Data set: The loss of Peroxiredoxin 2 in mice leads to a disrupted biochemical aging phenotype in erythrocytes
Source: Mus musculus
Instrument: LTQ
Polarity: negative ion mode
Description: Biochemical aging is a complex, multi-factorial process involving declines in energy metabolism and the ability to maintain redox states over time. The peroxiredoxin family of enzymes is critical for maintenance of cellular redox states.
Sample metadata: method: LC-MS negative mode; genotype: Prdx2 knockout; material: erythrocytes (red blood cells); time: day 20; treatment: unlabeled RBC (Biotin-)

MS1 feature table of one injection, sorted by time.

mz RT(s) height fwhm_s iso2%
424.7 385 1.1e3 2 -
473.6 385 1.1e3 3 -
296.2 385 1.1e3 11 -
393.8 385 1.1e3 3 -
628.7 385 1.0e3 3 -
427.5 385 1.0e3 6 -
300.2 385 5.0e3 11 -
247.1 385 2.6e3 10 -
378.8 385 2.2e3 7 -
405.7 385 2.0e3 3 -
324.9 385 1.7e3 3 -
303.9 385 1.3e3 3 -
462.4 385 1.3e3 2 -
537.4 385 1.2e3 2 -
306.9 385 1.2e3 3 -
573.2 385 1.2e3 2 -
248.0 386 1.5e3 3 -
403.1 386 1.3e3 2 -
544.6 386 1.2e3 4 -
305.2 386 1.2e3 3 -
450.8 386 1.2e3 3 -
325.1 386 1.1e3 6 -
204.1 386 2.9e3 7 -
329.5 386 2.1e3 6 -
460.9 386 2.0e3 3 -
466.7 386 1.4e3 2 -
431.6 386 1.3e3 3 -
518.6 386 1.2e3 3 -
459.6 386 1.0e3 1 -
120.2 386 7.6e3 16 -
251.5 386 3.6e3 10 -
440.2 386 2.6e3 6 -
378.2 386 1.5e3 3 -
564.6 386 1.4e3 4 -
444.1 386 1.2e3 3 -
586.1 386 1.2e3 3 -
493.5 386 1.2e3 1 -
360.3 386 1.1e3 4 -
352.2 386 1.0e3 3 -
373.0 387 2.5e3 2 -
264.2 387 2.0e3 5 -
238.3 387 1.9e3 3 -
208.4 387 1.6e3 3 -
497.3 387 1.4e3 2 -
491.5 387 1.0e3 7 -
614.0 387 1.0e3 2 -
268.2 387 1.7e3 3 -
366.4 387 1.3e3 5 -
590.8 387 1.1e3 2 -
420.7 387 1.1e3 7 -
464.7 387 1.0e3 5 -
720.1 387 1.0e3 1 -
272.4 388 2.1e3 6 -
416.8 388 1.7e3 3 -
376.6 388 1.7e3 3 -
432.4 388 1.2e3 7 -
220.3 388 2.4e3 5 -
266.3 388 1.2e3 4 -
484.5 388 1.2e3 3 -
351.4 388 1.1e3 5 -
538.9 388 1.1e3 2 -
520.9 388 1.3e3 5 -
339.4 389 1.6e3 3 -
456.0 389 1.5e3 3 -
326.1 389 1.3e3 5 -
521.8 389 1.2e3 2 -
273.1 389 2.6e3 5 -
326.8 389 1.5e3 4 -
236.2 389 1.3e3 4 -
557.1 389 1.2e3 2 -
344.8 389 1.1e3 2 -
336.4 389 1.0e3 1 -
250.7 390 3.5e3 3 -
208.1 390 2.2e3 21 -
266.4 390 1.7e3 18 -
380.3 390 1.3e3 2 -
398.7 390 1.7e3 2 -
338.1 391 1.3e3 4 -
418.5 391 1.3e3 3 -
423.5 391 1.0e3 4 -
218.5 391 1.9e3 4 -
352.1 391 1.4e3 3 -
393.1 391 1.1e3 2 -
483.0 392 1.3e3 2 -
556.8 392 1.1e3 2 -
375.8 392 1.0e3 5 -
217.0 393 2.6e3 8 -
275.9 393 1.3e3 2 -
250.4 394 3.3e3 10 -
324.7 394 1.0e3 8 -
303.4 394 2.0e3 3 -
275.2 394 1.7e3 3 -
554.9 395 1.1e3 4 -
328.1 395 1.1e3 4 -
296.4 395 1.1e3 4 -
315.1 395 2.0e3 5 -
329.2 395 1.7e3 3 -
336.6 395 1.1e3 4 -
274.0 396 2.1e3 8 -
216.2 396 1.9e3 6 -
